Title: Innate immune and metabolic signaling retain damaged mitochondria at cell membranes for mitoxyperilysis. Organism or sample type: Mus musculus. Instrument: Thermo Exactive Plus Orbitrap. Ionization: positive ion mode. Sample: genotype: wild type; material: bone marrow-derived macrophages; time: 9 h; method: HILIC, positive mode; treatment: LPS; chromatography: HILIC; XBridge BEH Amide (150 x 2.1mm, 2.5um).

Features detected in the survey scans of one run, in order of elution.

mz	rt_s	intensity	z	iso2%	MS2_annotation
585.972	1100	6.2e6	-	-
410.929	1100	6.1e6	-	-
492.932	1100	4.9e6	-	-
626.973	1100	4.7e6	1	-
574.935	1100	4.5e6	-	-
667.975	1100	4.2e6	1	-
656.937	1100	3.6e6	1	-
749.976	1100	3.5e6	1	-
708.975	1100	3.5e6	1	-
820.942	1100	3.4e6	1	-
738.940	1100	3.2e6	1	-
203.052	1105	4.6e6	-	-
802.016	1109	7.0e6	-	-
360.956	1114	3.9e6	-	-
278.953	1114	3.9e6	-	-
268.998	1132	6.0e8	1	1
105.996	1132	5.3e6	-	-
351.001	1134	1.3e8	-	-
469.127	1136	3.6e6	1	-
352.004	1143	1.2e7	-	-
104.992	1145	2.2e8	-	-
186.995	1145	2.0e8	1	-
278.953	1152	6.7e6	1	3
360.956	1152	6.2e6	1	-
442.959	1152	3.2e6	-	-
568.183	1159	1.1e7	1	4
207.972	1170	5.3e6	1	-
185.990	1173	3.5e6	-	-
613.157	1180	2.2e7	1	7
635.139	1180	2.1e7	1	7
307.082	1180	1.3e7	2	-
657.121	1180	1.3e7	1	7
679.102	1180	1.0e7	1	-
701.084	1180	5.7e6	1	-
723.067	1180	3.7e6	1	-
427.094	1194	4.3e6	1	8
234.144	1194	3.5e6	1	-
449.076	1194	3.4e6	1	7
228.037	1201	1.1e7	1	1
310.039	1201	6.5e6	1	-
275.171	1205	4.5e6	1	-
206.055	1224	2.4e7	1	1
155.974	1224	1.2e7	1	-
197.001	1224	4.8e6	1	-
262.150	1224	3.2e6	1	-
131.118	1229	6.4e6	1	-	C6H15N2O+
730.235	1232	3.6e6	1	7	C26H45NNaO21+
276.155	1232	3.6e6	1	-	C11H21N3O5 [M+H]+
184.073	1234	1.1e8	1	-	C5H15NO4P+
246.155	1234	2.4e7	1	-	C9H20N5O3+
275.171	1244	7.3e6	1	-
234.144	1244	3.6e6	1	-
204.134	1246	3.6e6	1	-
218.150	1251	4.5e7	1	-	C9H20N3O3+
156.077	1289	7.5e6	1	-
232.140	1289	4.0e6	1	-	C8H18N5O3+
204.134	1299	1.6e7	1	1
203.150	1318	4.4e6	1	12
399.143	1321	1.3e7	1	4	S-adenosyl-L-methionine, C15H22N6O5S [M+H]+
260.196	1323	6.2e6	1	-	C12H26N3O3+
157.170	1336	3.4e6	1	-	4-Amino-2,2,6,6-tetramethylpyridine, C9H20N2 [M+H]+
161.128	1338	1.5e7	1	-
144.102	1338	9.7e6	1	-
189.159	1340	6.2e6	1	1	C9H21N2O2+
175.119	1345	1.9e8	1	-	Arginine, C6H14N4O2 [M+H]+
147.113	1345	5.7e7	1	-
130.086	1345	4.2e7	1	-	C6H12NO2+
169.095	1345	5.2e6	1	-
84.081	1345	4.9e6	1	-
130.097	1350	4.8e6	1	2
325.160	1366	1.6e7	1	1
487.213	1371	5.0e6	1	3	C18H35N2O13+
155.974	1381	1.7e7	1	-
124.087	1381	5.4e6	-	-
173.985	1381	5.4e6	1	-
155.974	1473	2.3e7	1	-
173.985	1473	8.1e6	-	-
173.985	1537	1.0e7	1	-
343.144	1558	1.4e7	2	-
155.974	1566	2.0e7	1	-
173.985	1566	7.5e6	-	-
155.974	1587	1.6e8	1	6
173.985	1587	5.9e7	1	8
132.958	1587	1.3e7	-	-
153.979	1587	1.0e7	-	-
197.001	1587	8.6e6	-	-
114.947	1587	5.5e6	-	-
131.930	1587	5.4e6	-	-
154.977	1587	5.2e6	-	-
111.984	1587	5.0e6	-	-
131.974	1587	4.2e6	-	-
156.975	1587	3.7e6	-	-
171.989	1587	3.7e6	-	-
191.995	1587	3.5e6	-	-
113.964	1587	3.5e6	-	-
159.970	1587	3.4e6	-	-
525.895	1590	4.5e6	1	-
543.906	1590	4.4e6	1	-
161.029	1677	3.8e6	1	-
142.035	1679	2.1e7	1	15
160.045	1679	7.2e6	1	-
124.024	1682	1.5e7	1	16
184.045	1682	5.8e6	1	14
165.051	1682	3.3e6	-	-
155.974	1792	9.3e6	1	-
173.985	1792	3.6e6	1	-
140.002	1801	8.2e6	1	-
158.996	1801	3.1e6	-	-
158.012	1804	1.2e7	1	-
98.975	1806	1.2e7	-	-
60.045	1867	2.3e7	-	-
155.974	2063	1.1e7	-	-
173.985	2063	4.3e6	-	-
271.262	2298	4.5e6	-	-	C17H35O2+
314.304	2298	3.9e6	-	-	C19H40NO2+
60.045	2491	3.3e7	1	-
297.278	2501	3.2e6	-	-
124.087	2520	4.2e6	-	-
139.123	2603	3.9e6	1	-
